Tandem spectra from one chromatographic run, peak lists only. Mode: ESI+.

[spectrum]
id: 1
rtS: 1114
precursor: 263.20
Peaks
245.2021,1.000 207.1853,0.083 193.1194,0.064 189.1209,0.140 179.2162,0.156 177.1914,0.063 175.1687,0.316 165.1968,0.089 163.1413,0.127 161.1415,0.089
151.0952,0.089 149.0853,0.178 135.0908,0.146 123.0941,0.129

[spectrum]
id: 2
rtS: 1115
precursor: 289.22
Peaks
271.2154,1.000 233.1079,0.217 231.1360,0.107 229.2133,0.047 219.2195,0.183 215.1750,0.130 205.1743,0.154 203.1841,0.075 191.1324,0.354 177.2016,0.108
165.1858,0.063 149.1049,0.145 135.0733,0.061 123.1267,0.046

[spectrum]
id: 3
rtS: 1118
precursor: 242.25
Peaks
225.9149,0.089 225.1110,0.704 224.1772,1.000 210.2159,0.052 207.1530,0.510 206.2311,0.261 200.2250,0.245 196.1801,0.056 189.1685,0.338 187.2174,0.048
186.0951,0.063 183.1036,0.066 156.1551,0.068 137.1822,0.046

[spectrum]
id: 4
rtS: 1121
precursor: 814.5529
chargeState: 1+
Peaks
798.5754,1.000 797.5974,0.075 630.7020,0.061 256.2265,0.132 255.2105,0.198

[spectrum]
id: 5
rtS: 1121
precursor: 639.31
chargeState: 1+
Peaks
639.3152,0.199 611.3270,0.091 583.2501,1.000 582.2469,0.208 527.1874,0.300 526.1846,0.134 395.0923,0.063 394.0903,0.077 393.0869,0.043 369.1830,0.109

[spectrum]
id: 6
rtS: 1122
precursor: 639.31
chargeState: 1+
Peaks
611.3674,0.135 583.2744,1.000 582.3614,0.218

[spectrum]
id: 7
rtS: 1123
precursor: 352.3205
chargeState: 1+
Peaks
352.3237,0.204 335.2950,1.000 317.2844,0.204 307.3000,0.094 299.2736,0.056 161.1329,0.061 142.1593,0.134 141.1279,0.060 137.1327,0.094 135.1170,0.062
123.1170,0.197 109.1012,0.231 97.1011,0.065 95.0854,0.303

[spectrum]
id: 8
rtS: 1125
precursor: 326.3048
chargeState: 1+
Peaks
326.3041,0.322 298.3108,1.000 284.2953,0.096

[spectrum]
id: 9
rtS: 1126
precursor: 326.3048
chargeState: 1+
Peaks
309.3113,0.202 308.3156,0.210 298.3280,1.000 183.1645,0.050

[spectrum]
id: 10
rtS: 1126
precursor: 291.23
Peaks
291.2318,1.000 273.2578,0.037 273.2216,0.229 255.2109,0.053 245.2266,0.061 235.1694,0.025 179.1068,0.026 163.1488,0.024 147.1171,0.051 135.1172,0.025
123.1168,0.038 121.1012,0.024 109.1011,0.053 95.0854,0.028

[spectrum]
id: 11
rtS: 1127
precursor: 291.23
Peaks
273.2037,1.000 255.2312,0.126 245.1815,0.102 235.1413,0.081 233.2103,0.052 151.0820,0.047 147.0760,0.094 109.0556,0.049

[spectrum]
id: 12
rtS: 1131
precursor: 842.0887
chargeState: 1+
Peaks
825.1956,0.513 824.5870,0.519 823.6364,0.087 784.4655,0.104 781.7878,0.041 754.6840,0.043 738.6047,0.046 657.6158,0.157 656.6564,0.124 486.0113,0.143
468.0301,1.000 340.0115,0.594 281.3375,0.107

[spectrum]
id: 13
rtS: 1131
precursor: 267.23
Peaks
267.2319,1.000 249.2216,0.605 221.2268,0.230 183.1382,0.504 179.1433,0.386 165.1641,0.233 165.1277,0.351 151.1483,0.488 141.0912,0.217 137.1327,0.891
123.1169,0.640 113.0597,0.479 109.1012,0.681 95.0854,0.691

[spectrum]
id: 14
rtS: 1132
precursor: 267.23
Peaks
249.2380,1.000 231.2655,0.148 221.2666,0.185 211.1095,0.066 197.1861,0.064 183.1865,0.205 179.2127,0.051 169.0578,0.072 165.1348,0.146 155.0592,0.045
151.1322,0.099 137.1375,0.109 123.1205,0.135 109.0837,0.070

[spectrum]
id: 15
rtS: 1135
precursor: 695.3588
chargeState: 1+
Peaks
686.6630,1.000 678.5331,0.454 677.6804,0.513 665.1549,0.063 657.2065,0.059 651.0769,0.080 639.2255,0.110 637.4305,0.194 635.5927,0.057 634.1935,0.091
309.3749,0.070 284.3145,0.061 283.2915,0.117 227.0669,0.065

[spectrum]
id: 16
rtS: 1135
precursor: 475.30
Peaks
419.1989,0.657 401.1881,0.250 363.1713,1.000 345.1250,0.141 307.1097,0.223 307.0754,0.044

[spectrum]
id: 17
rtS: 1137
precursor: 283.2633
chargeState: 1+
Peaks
283.2633,1.000 265.2531,0.058 247.2425,0.058 227.0475,0.042 163.1481,0.047 149.1326,0.064 137.1328,0.045 135.1169,0.068 123.1170,0.099 121.1012,0.068
111.1169,0.040 109.1012,0.149 97.1011,0.070 95.0854,0.157

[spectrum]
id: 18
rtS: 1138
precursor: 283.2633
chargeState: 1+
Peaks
266.2603,0.051 265.2732,1.000 237.1062,0.042 227.2643,0.044 207.2094,0.071 169.2167,0.050 165.1982,0.065 155.1063,0.040 151.1268,0.075 141.1634,0.048
137.1489,0.100 135.1665,0.048

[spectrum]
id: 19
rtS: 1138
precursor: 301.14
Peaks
301.1414,0.674 283.2058,0.042 282.3159,0.059 217.1226,1.000 216.1150,0.069 189.0914,0.222 188.0836,0.087 149.0599,0.074 140.1436,0.094 135.0809,0.041

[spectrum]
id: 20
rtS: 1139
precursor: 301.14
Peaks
284.2775,0.043 283.2811,0.566 259.2720,0.051 255.2613,0.107 245.1935,0.162 243.2498,0.081 231.1415,0.053 217.1211,1.000 201.2308,0.062 189.1554,0.177
175.1327,0.053 163.2135,0.050 149.1279,0.064 140.1822,0.063

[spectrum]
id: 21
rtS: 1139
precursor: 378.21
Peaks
378.2146,0.594 360.3004,1.000 360.2530,0.548 350.3396,0.607 332.3005,0.618 196.1546,0.477 163.8425,0.506 123.1171,0.650 109.0999,0.651 99.9105,0.428
95.0874,0.472 91.9075,0.541 90.8761,0.529

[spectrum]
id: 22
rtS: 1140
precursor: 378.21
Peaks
361.2973,0.555 360.2577,1.000 350.4274,0.098 333.3343,0.107 332.3482,0.087 318.2058,0.089 266.1108,0.101 195.1627,0.143 141.1525,0.091 123.0895,0.094
113.0937,0.100 111.1023,0.082 99.1341,0.096 97.0802,0.143

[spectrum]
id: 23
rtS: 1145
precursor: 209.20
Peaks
191.1151,1.000 167.1035,0.365 153.1898,0.058 149.0574,0.706 139.1516,0.097 135.1223,0.053 123.1593,0.049

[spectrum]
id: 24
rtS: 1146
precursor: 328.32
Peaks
311.2979,0.116 310.3360,1.000 267.2658,0.175

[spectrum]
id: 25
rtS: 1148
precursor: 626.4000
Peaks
609.4618,1.000 608.6675,0.172 553.3096,0.245 341.2608,0.531 285.1818,0.061

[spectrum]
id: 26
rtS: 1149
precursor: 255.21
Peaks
238.2278,0.046 237.2183,1.000 219.1956,0.265 213.2104,0.053 199.1630,0.709 195.1069,0.297 185.1645,0.200 171.1410,0.203 157.1473,0.055 143.1453,0.040

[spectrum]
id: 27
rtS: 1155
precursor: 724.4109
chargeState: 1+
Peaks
715.6738,0.164 707.5319,1.000 706.3948,0.670 697.7338,0.174 690.5341,0.246 689.4897,0.223 679.4477,0.275 666.3525,0.317 664.4429,0.173 661.4483,0.442
638.3294,0.590 637.3651,0.519 520.2277,0.232 441.3546,0.184

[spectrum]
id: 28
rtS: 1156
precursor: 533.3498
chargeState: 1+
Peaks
524.9929,0.192 524.2888,0.200 516.4445,0.465 515.3527,1.000 497.3990,0.103 487.4467,0.116 477.2188,0.171 475.4311,0.300 474.4528,0.122 473.2783,0.293
421.3668,0.327 410.8534,0.101 392.2870,0.607 255.1744,0.210

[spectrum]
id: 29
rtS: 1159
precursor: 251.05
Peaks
233.2157,1.000 215.2219,0.057 209.1346,0.049 193.2259,0.068 177.1776,0.066 167.1725,0.207 165.1994,0.060 163.1770,0.058 153.1982,0.047 149.1240,0.106
137.1484,0.120 125.0757,0.086 123.1133,0.146 70.9998,0.060

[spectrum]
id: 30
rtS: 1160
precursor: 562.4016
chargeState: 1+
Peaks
553.9774,1.000 545.3357,0.276 544.5370,0.388 543.5273,0.074 532.1111,0.216 527.4266,0.055 526.5463,0.060 517.4029,0.075 499.5032,0.114 476.4242,0.087
475.4030,0.113 450.3560,0.087 433.3466,0.251 283.2549,0.454

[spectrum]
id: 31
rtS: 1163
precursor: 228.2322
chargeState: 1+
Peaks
211.1904,1.000 210.1886,0.145 193.1410,0.746 175.0996,0.257

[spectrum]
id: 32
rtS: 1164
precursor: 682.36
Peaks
665.4557,0.838 664.4937,0.053 637.3182,1.000 255.2247,0.123

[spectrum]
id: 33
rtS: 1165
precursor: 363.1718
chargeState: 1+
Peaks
363.1726,0.259 307.1096,0.960 251.0470,1.000

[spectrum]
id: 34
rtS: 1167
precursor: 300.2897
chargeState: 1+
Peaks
300.2910,1.000 283.2637,0.889 282.3156,0.064 282.2795,0.392 239.2377,0.102 140.1434,0.062 123.1174,0.049 109.1012,0.074 97.1014,0.040 95.0854,0.105

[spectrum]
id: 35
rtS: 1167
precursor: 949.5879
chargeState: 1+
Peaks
419.2352,0.075 363.1728,1.000 307.1098,0.667 251.0471,0.233

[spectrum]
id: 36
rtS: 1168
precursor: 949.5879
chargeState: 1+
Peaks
475.2994,1.000 419.2107,0.575 363.1685,0.619 307.0998,0.161 251.0466,0.098

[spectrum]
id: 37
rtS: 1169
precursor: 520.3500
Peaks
475.2979,0.329 419.2349,1.000 363.1726,0.970 307.1084,0.065

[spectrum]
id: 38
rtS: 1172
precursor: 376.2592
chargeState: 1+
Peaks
359.1793,0.990 358.3125,1.000 341.2147,0.278 323.3629,0.100 302.2821,0.371 293.2685,0.539 292.2505,0.098 247.1304,0.664 236.2734,0.096 157.1166,0.126
125.0988,0.107 113.1055,0.112 109.0716,0.106 99.1330,0.114

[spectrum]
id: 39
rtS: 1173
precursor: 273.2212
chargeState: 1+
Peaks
273.2217,1.000 255.2112,0.113 245.2270,0.027 231.2110,0.021 229.1955,0.022 217.1592,0.124 215.1799,0.040 203.1437,0.024 199.1486,0.035 189.1643,0.030
189.1279,0.021 147.1172,0.038 135.0807,0.024 109.1012,0.021

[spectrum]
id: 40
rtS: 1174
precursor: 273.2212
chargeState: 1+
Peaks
255.2892,1.000 245.2693,0.199 231.2270,0.086 229.2228,0.106 217.1620,0.283 215.1242,0.075 213.2712,0.068 199.2291,0.123 189.1665,0.090 173.1788,0.120
167.1270,0.068 163.1955,0.062 159.0914,0.074 147.1590,0.084

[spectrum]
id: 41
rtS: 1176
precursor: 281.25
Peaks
264.3072,0.224 263.2704,1.000 246.2827,0.097 245.2721,0.235 235.2862,0.450 225.1416,0.087 207.1387,0.268 197.1924,0.144 183.2033,0.108 179.1514,0.102
169.1505,0.079 165.2157,0.099 151.1644,0.141 137.1499,0.106

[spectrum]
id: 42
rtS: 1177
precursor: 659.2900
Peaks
650.8935,0.372 642.5134,1.000 641.4795,0.531 624.5458,0.116 599.4114,0.068 547.5186,0.096 546.4537,0.064 460.3419,0.100 459.3150,0.195 391.2392,0.077
283.2887,0.090

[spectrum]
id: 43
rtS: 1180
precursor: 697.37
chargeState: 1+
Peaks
680.4351,0.138 679.4545,0.122 639.4107,1.000 638.5115,0.057 637.4097,0.165 611.4297,0.052 610.6372,0.044 599.7710,0.071 559.4160,0.145 323.3462,0.041

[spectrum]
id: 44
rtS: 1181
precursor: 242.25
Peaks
235.1919,0.064 225.1346,0.943 224.1976,1.000 214.0807,0.080 207.2420,0.980 200.1494,0.223 189.2092,0.219 186.1581,0.077 169.1866,0.054 156.8004,0.042
144.0303,0.081 109.1467,0.048 60.0176,0.052

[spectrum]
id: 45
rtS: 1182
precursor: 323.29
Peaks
305.2644,1.000 287.2612,0.226 277.2782,0.052 267.2825,0.084 265.1997,0.205 239.1728,0.052 191.1878,0.066 181.1891,0.061 179.1237,0.081 165.1747,0.091
151.0990,0.077 149.1824,0.051 123.1202,0.183 109.0756,0.083

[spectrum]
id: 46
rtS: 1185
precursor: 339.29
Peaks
339.2888,0.880 321.2791,1.000 293.2844,0.784 283.1844,0.279 165.1640,0.171 137.1326,0.118 137.0962,0.124 135.1170,0.102 123.1169,0.167 121.1012,0.159
111.1168,0.117 109.1011,0.273 97.1010,0.134 95.0854,0.183

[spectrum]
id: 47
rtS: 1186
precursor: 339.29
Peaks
322.3529,0.054 321.3224,1.000 303.2899,0.070 293.2723,0.395 283.1983,0.230 265.2399,0.042 151.1345,0.047 123.1424,0.041

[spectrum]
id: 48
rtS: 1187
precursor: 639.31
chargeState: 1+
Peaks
639.3167,0.185 611.3274,0.119 583.2505,1.000 582.2471,0.215 527.1877,0.308 526.1849,0.129 395.0928,0.065 394.0902,0.073 393.0872,0.042 369.1830,0.152

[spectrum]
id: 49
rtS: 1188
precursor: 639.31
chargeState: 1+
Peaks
611.3555,0.186 583.2559,1.000 582.3677,0.209

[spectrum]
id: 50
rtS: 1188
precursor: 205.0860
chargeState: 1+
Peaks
205.0872,1.000 181.1935,0.312 177.1282,0.546 177.0904,0.484 149.1331,0.842 149.0596,0.360 135.1166,0.770 135.0809,0.959 129.0243,0.244 121.1010,0.579

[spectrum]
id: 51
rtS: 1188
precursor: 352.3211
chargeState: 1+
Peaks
352.3243,0.399 335.2951,1.000 317.2843,0.211 307.2997,0.081 239.1986,0.095 142.1593,0.126 141.1277,0.066 137.1327,0.110 135.1171,0.058 123.1170,0.194
121.1014,0.062 109.1012,0.254 97.1009,0.058 95.0854,0.297

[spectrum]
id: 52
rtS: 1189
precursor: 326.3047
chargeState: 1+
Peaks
326.3057,0.879 298.3110,1.000 284.2955,0.072

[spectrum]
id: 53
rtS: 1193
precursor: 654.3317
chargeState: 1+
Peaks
637.3069,0.362 581.2435,1.000 526.4022,0.042 525.1779,0.413 469.1058,0.042 393.0854,0.088 148.9937,0.042

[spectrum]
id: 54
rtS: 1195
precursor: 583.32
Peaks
527.1870,1.000 526.1844,0.266 471.1233,0.100 470.1198,0.048 395.0925,0.127 394.0898,0.129 393.0864,0.051 339.0289,0.052 338.0277,0.050

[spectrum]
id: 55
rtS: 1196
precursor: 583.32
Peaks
565.3143,0.323 527.1877,1.000 526.2535,0.238 341.3216,0.097

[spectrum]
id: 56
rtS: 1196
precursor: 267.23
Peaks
267.2321,1.000 249.2217,0.677 231.2108,0.234 221.2268,0.233 183.1383,0.550 179.1434,0.377 165.1277,0.338 151.1484,0.480 141.0913,0.237 137.1327,0.859
123.1169,0.601 113.0598,0.444 109.1012,0.595 95.0854,0.699

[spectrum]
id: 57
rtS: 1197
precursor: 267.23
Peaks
249.2437,1.000 231.1972,0.115 221.2135,0.183 211.1319,0.047 197.2147,0.056 183.1350,0.204 179.0997,0.069 169.1190,0.055 165.1221,0.122 155.0703,0.040
151.1233,0.106 123.0996,0.104 97.0788,0.056 95.0862,0.042

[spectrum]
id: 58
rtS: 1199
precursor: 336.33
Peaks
319.3218,1.000 318.3139,0.131 301.3169,0.303 280.3256,0.040

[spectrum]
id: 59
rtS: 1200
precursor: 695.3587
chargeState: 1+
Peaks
687.2997,0.162 686.4612,1.000 678.5349,0.719 677.5378,0.516 664.9953,0.135 639.3494,0.083 637.4744,0.112 580.8054,0.060 506.4175,0.085 309.2065,0.139
308.3301,0.070 307.2841,0.218 284.3254,0.067 283.2990,0.331

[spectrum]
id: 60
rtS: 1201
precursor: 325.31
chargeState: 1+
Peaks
307.2639,0.268 191.1794,0.217 165.1641,0.345 163.1484,0.324 151.1484,0.520 149.1328,0.244 137.1326,0.505 135.0806,0.219 123.1169,1.000 121.1011,0.225
111.1168,0.500 109.1012,0.972 97.1012,0.471 95.0854,0.558

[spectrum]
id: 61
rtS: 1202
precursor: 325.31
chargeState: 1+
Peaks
308.3302,0.077 307.2815,1.000 298.3695,0.261 289.2949,0.412 269.1566,0.104 265.2772,0.063 251.2970,0.062 191.1599,0.100 165.2050,0.218 137.0948,0.090
123.1170,0.189 109.1300,0.167 99.0706,0.066 95.1210,0.086

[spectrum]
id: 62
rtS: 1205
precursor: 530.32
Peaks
513.3500,0.232 512.3754,0.252 389.3082,1.000

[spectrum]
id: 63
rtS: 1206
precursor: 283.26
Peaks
265.2331,1.000 253.2892,0.050 247.2770,0.365 241.2378,0.061 227.1630,0.084 207.2547,0.043 191.2335,0.047 177.1887,0.059 163.1864,0.066 151.1456,0.069
135.1189,0.061 123.1101,0.103 111.1186,0.061 95.1117,0.072

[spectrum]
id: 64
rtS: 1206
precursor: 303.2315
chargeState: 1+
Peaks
303.2327,1.000 285.2221,0.016 219.1384,0.033 201.1279,0.366 191.1069,0.016 177.0914,0.032 173.0965,0.048 149.0600,0.042

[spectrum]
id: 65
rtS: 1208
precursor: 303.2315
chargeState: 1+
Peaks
294.8180,0.060 286.2653,0.052 285.2024,0.716 257.2453,0.169 247.0314,0.127 233.0927,0.091 219.1146,0.169 205.2204,0.077 201.1059,1.000 191.1000,0.165
177.0975,0.112 163.2108,0.055 149.0975,0.130 135.1558,0.069

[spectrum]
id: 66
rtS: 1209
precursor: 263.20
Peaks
245.2488,1.000 207.2465,0.077 205.2284,0.089 193.2112,0.077 191.2198,0.044 179.2022,0.120 175.1697,0.270 163.1193,0.256 161.1703,0.092 151.1137,0.129
149.1256,0.234 135.0811,0.160 109.1146,0.101

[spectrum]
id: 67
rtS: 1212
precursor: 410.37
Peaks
393.4118,0.453 392.3916,1.000 378.2867,0.040 375.3492,0.050 374.4370,0.097 369.3147,0.117 365.3552,0.046 352.4144,0.381 347.2676,0.048

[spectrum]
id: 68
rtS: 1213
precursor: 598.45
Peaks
589.5873,0.435 581.5001,1.000 580.4131,0.095 542.3044,0.059 310.3726,0.078 309.3769,0.146 255.2827,0.269

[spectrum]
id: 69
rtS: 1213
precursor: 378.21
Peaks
360.2984,0.838 350.3405,1.000 328.2099,0.544 323.8950,0.466 304.2653,0.791 265.1808,0.852 249.1672,0.461 221.7446,0.492 212.1610,0.545 202.9441,0.589
153.0921,0.495 142.9189,0.446 137.8472,0.487 95.0852,0.681

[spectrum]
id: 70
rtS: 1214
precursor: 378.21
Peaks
361.3314,0.768 360.3519,1.000 343.3093,0.104 336.3430,0.097 304.3239,0.093 294.3404,0.122 249.2975,0.089 248.2338,0.124 238.2301,0.090 224.2495,0.098
196.1652,0.153 195.1652,0.134 141.1005,0.095 115.1193,0.106

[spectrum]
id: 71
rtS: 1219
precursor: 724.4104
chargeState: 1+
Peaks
715.8838,0.273 707.5410,0.653 706.6019,1.000 705.5257,0.164 690.5527,0.249 689.5118,0.307 688.6039,0.173 675.5524,0.268 666.5022,0.168 661.5452,0.490
650.3651,0.133 638.4019,0.547 637.6315,0.234 435.3037,0.120

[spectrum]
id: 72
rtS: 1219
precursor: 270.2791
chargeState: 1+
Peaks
253.2715,0.064 252.1930,0.301 238.2650,0.061 234.2696,0.166 228.2133,0.250 158.1891,1.000 71.0415,0.066

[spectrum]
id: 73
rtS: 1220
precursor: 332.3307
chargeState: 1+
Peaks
332.3315,1.000 240.2691,0.259 91.0541,0.136

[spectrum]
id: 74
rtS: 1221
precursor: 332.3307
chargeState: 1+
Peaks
315.2928,0.634 314.2592,1.000 297.3163,0.075 287.2294,0.142 286.2571,0.107 276.2328,0.189 272.2597,0.111 257.0915,0.094 248.2929,0.116 244.1157,0.111
230.2461,0.070 205.1741,0.115 192.2209,0.123 169.0906,0.091

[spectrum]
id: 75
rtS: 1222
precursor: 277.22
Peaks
259.2022,1.000 221.1908,0.218 203.1429,0.500 193.1966,0.231 189.2088,0.150 175.1381,0.585 165.0958,0.252 161.1417,0.181 151.0996,0.297 149.1621,0.265
137.1013,0.151 135.1154,0.244 123.1393,0.124 111.0884,0.154

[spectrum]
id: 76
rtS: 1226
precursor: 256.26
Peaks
239.1656,0.411 238.2012,0.921 221.1912,0.120 214.1835,0.282 210.1462,0.109 200.1743,1.000 196.0476,0.279 186.1999,0.173 182.1487,0.043 172.1389,0.065
171.1944,0.058 158.1766,0.199 137.1569,0.107 128.1310,0.062

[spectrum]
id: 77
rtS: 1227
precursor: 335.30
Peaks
317.3351,1.000 301.3034,0.060 279.3196,0.072 251.2709,0.077 237.2968,0.063 233.1099,0.122 195.1949,0.079 191.2391,0.062 179.2154,0.064 165.1798,0.091
151.1985,0.095 149.0775,0.123 135.1271,0.065 123.1574,0.098

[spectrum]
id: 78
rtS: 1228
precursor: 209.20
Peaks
191.1050,1.000 167.1171,0.364 153.1948,0.066 149.0121,0.823

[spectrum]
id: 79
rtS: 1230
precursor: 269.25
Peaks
251.1939,1.000 233.2441,0.500 227.2745,0.063 219.1851,0.063 213.2424,0.057 211.2330,0.058 199.2289,0.050 195.1922,0.048 149.1499,0.050 137.1106,0.060
127.1175,0.051 123.1089,0.096 111.1234,0.063 109.1002,0.083

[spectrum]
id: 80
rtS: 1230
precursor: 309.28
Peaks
309.2785,1.000 291.2692,0.050 273.2580,0.021 267.2689,0.091 251.2375,0.109 165.1640,0.041 151.1484,0.034 137.1328,0.041 123.1169,0.066 121.1012,0.026
111.1169,0.030 109.1012,0.095 97.1010,0.030 95.0855,0.045

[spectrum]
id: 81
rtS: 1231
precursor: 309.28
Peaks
291.2919,1.000 277.1916,0.063 267.3163,0.077 263.2442,0.069 253.2322,0.074 251.2560,0.353 233.1814,0.070 221.2122,0.056 183.1487,0.066 165.1936,0.120
123.1141,0.123 111.1427,0.054 109.0845,0.161 97.0946,0.068

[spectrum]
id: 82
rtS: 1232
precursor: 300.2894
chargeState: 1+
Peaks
300.2908,1.000 283.2636,0.909 282.3145,0.045 282.2795,0.556 239.2375,0.100 140.1438,0.052 123.1171,0.060 109.1012,0.094 95.0854,0.142

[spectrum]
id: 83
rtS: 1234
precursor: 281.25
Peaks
264.2264,0.225 263.2562,1.000 246.2122,0.092 245.2637,0.199 235.2589,0.469 225.1376,0.087 207.1187,0.279 197.1184,0.154 179.1713,0.094 169.1049,0.076
165.1157,0.107 151.1295,0.160 137.0765,0.117 123.1072,0.083

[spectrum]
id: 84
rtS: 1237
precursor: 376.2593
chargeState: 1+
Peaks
359.2517,0.925 358.3861,1.000 357.6573,0.231 341.3515,0.208 331.2765,0.191 313.1505,0.156 302.3687,0.211 299.2934,0.166 293.3011,0.460 247.1630,0.563
233.2886,0.133 157.1702,0.140 131.0590,0.621 113.1393,0.384

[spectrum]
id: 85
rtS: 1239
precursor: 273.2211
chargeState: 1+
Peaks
255.2459,1.000 231.1491,0.107 229.1908,0.126 217.2420,0.226 215.2056,0.073 213.2103,0.087 199.1405,0.103 189.1577,0.120 185.1396,0.052 173.1520,0.109
159.1425,0.062 149.1911,0.050 147.1305,0.059 135.0634,0.074

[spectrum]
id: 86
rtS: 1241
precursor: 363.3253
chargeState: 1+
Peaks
363.3255,1.000 345.3158,0.101 289.0637,0.073 193.1589,0.080 179.1433,0.079 151.1483,0.082 151.1121,0.085 139.1120,0.150 137.1329,0.073 137.0964,0.291
123.1170,0.162 121.1013,0.109 109.1013,0.189 95.0855,0.091

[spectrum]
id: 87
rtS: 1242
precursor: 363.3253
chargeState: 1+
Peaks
346.2148,0.053 345.3424,1.000 307.2463,0.142 305.2704,0.095 303.3401,0.075 277.2670,0.056 235.2869,0.062 219.2394,0.053 205.2019,0.064 193.1453,0.062
151.1436,0.068 137.0596,0.052 123.0941,0.114 109.1417,0.055

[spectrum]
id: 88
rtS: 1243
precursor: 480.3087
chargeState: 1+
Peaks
463.3213,0.542 462.3685,1.000 461.4404,0.072 339.3239,0.249 255.1754,0.139 209.1379,0.047

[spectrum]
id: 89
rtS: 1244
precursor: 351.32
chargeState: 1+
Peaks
334.3950,0.048 333.3300,1.000 315.3213,0.169 295.2281,0.087 293.3414,0.068 267.2404,0.046 239.2061,0.489 229.2155,0.058 191.1888,0.114 163.1390,0.046
151.1276,0.193 127.0895,0.104 109.1037,0.133 95.1320,0.053

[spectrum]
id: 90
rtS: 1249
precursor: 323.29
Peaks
305.2711,1.000 287.2943,0.205 281.2792,0.060 277.2396,0.047 267.1570,0.062 265.2887,0.263 211.2074,0.065 191.1977,0.070 179.1459,0.079 151.1690,0.088
123.1415,0.198 113.1268,0.045 109.1422,0.118 95.0973,0.046

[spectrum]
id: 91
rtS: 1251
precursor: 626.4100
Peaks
609.4599,1.000 608.5456,0.138 553.3511,0.225 341.2517,0.479 285.1804,0.056 255.2156,0.057

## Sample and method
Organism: Homo sapiens
Acquired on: LTQ Orbitrap Velos
Sample: treatment: mock infection; material: primary human microvascular endothelial cells; extract: MPLEx chloroform phase (lipids); method: lipidomics, positive mode, HSS T3 column, LTQ Orbitrap Velos; time: 36 h
Project: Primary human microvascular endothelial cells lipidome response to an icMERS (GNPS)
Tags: omics, lipidomics, MERS-CoV
